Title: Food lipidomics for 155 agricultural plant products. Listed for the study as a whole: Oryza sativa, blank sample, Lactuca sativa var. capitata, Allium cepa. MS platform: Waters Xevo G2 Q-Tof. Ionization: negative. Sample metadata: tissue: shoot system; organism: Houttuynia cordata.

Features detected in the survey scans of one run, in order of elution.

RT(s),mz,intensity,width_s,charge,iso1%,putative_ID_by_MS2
285,840.572,2.4e3,11,-,-,
286,827.593,1.4e3,10,-,-,
286,531.443,1.2e3,4,-,-,
286,712.508,1.0e3,10,-,-,
288,585.490,3.6e4,7,1,42,
288,575.505,2.3e4,7,1,43,
288,197.154,2.1e4,7,1,13,C12H21O2-
288,225.186,1.7e4,7,1,20,
288,211.170,1.3e4,7,1,16,
288,559.474,7.3e3,9,1,40,
288,349.313,3.6e3,8,-,-,
288,377.344,3.5e3,9,-,-,
288,363.328,2.9e3,9,-,-,
290,631.531,1.0e4,7,1,41,
290,860.648,1.0e4,7,1,57,
290,433.366,8.4e3,10,1,22,
290,850.618,6.4e3,8,-,-,
290,814.639,6.3e3,7,1,49,
290,877.631,3.3e3,8,-,-,
290,639.507,1.5e3,10,-,-,
290,593.515,1.2e3,6,-,-,
290,599.557,1.0e3,8,-,-,
292,841.570,1.4e3,5,-,-,
293,513.430,3.8e3,5,1,41,
294,856.604,3.0e3,9,1,47,
294,517.420,1.3e3,9,-,-,
294,507.440,3.3e3,3,-,-,
294,744.553,3.2e3,6,1,54,
294,509.457,2.1e3,6,-,-,
294,353.308,1.0e3,10,1,37,
295,439.416,3.3e3,7,1,31,
295,741.636,2.3e3,6,1,75,
295,604.501,1.2e3,6,-,-,
295,571.473,1.1e3,12,-,-,
296,854.589,2.0e3,6,1,50,
296,381.376,1.2e3,5,-,-,
296,463.449,1.1e3,6,-,-,
296,822.559,1.0e3,7,-,-,
296,573.453,4.2e3,5,1,37,
296,465.429,1.8e3,4,-,-,
297,770.562,1.1e3,8,-,-,
297,393.372,1.0e3,10,-,-,
297,804.565,1.0e3,4,-,-,
298,555.478,9.2e3,4,1,42,
298,832.605,5.5e3,9,-,-,
298,842.590,2.5e3,14,-,-,
298,834.608,1.6e3,4,-,-,
298,602.483,1.4e3,7,-,-,
299,349.274,3.3e3,10,-,-,
299,843.599,2.4e3,8,-,-,
301,225.186,4.8e4,7,1,17,C14H25O2-
301,589.519,4.3e4,6,-,-,
301,391.357,1.1e4,7,1,29,
301,363.325,7.7e3,8,1,26,
301,531.441,7.4e3,7,-,-,
301,461.400,3.5e3,7,-,-,
303,197.154,3.3e4,8,1,12,
303,367.358,5.7e3,6,-,-,
303,198.157,4.9e3,11,-,-,
303,652.518,4.5e3,9,1,48,
303,591.528,4.3e3,8,-,-,
303,158.976,2.4e3,11,1,14,
303,599.506,2.3e3,12,-,-,
303,607.531,2.0e3,9,1,48,
303,750.505,1.4e3,9,-,-,
303,433.372,1.4e3,10,-,-,
303,645.544,1.1e3,6,-,-,
303,695.459,1.0e3,31,-,-,
305,503.410,2.3e4,7,1,34,
305,537.488,7.8e3,5,1,39,
305,770.569,2.9e3,10,1,40,
305,858.620,2.1e3,17,-,-,
305,755.629,1.0e3,6,-,-,
308,585.488,1.4e3,10,-,-,
308,586.498,1.4e3,4,-,-,
309,531.442,9.9e3,5,1,39,C34H59O4-
309,609.558,2.1e3,4,-,-,
309,523.440,2.0e3,6,-,-,
309,859.623,1.0e3,18,-,-,
310,883.536,9.1e3,4,1,72,
310,363.290,4.0e3,6,-,-,
310,868.608,2.5e3,5,1,61,
310,858.632,1.6e3,16,-,-,
310,695.470,9.5e2,6,-,-,
311,378.311,3.5e3,17,-,-,
312,395.389,1.3e4,6,1,31,
312,927.503,3.9e3,7,1,85,
312,736.622,2.4e3,6,-,-,
312,460.387,9.7e2,5,-,-,
314,937.532,2.2e5,7,1,74,
314,954.528,7.0e3,10,1,72,
314,1052.511,5.6e3,7,1,58,
314,952.549,4.7e3,9,-,-,
314,977.553,2.2e3,11,-,-,
314,1083.561,2.2e3,7,-,-,
314,225.186,1.9e3,7,-,-,
314,783.654,1.3e3,9,-,-,
314,999.555,1.2e3,11,-,-,
316,603.535,2.9e3,10,-,-,
316,1004.556,1.6e3,8,-,-,
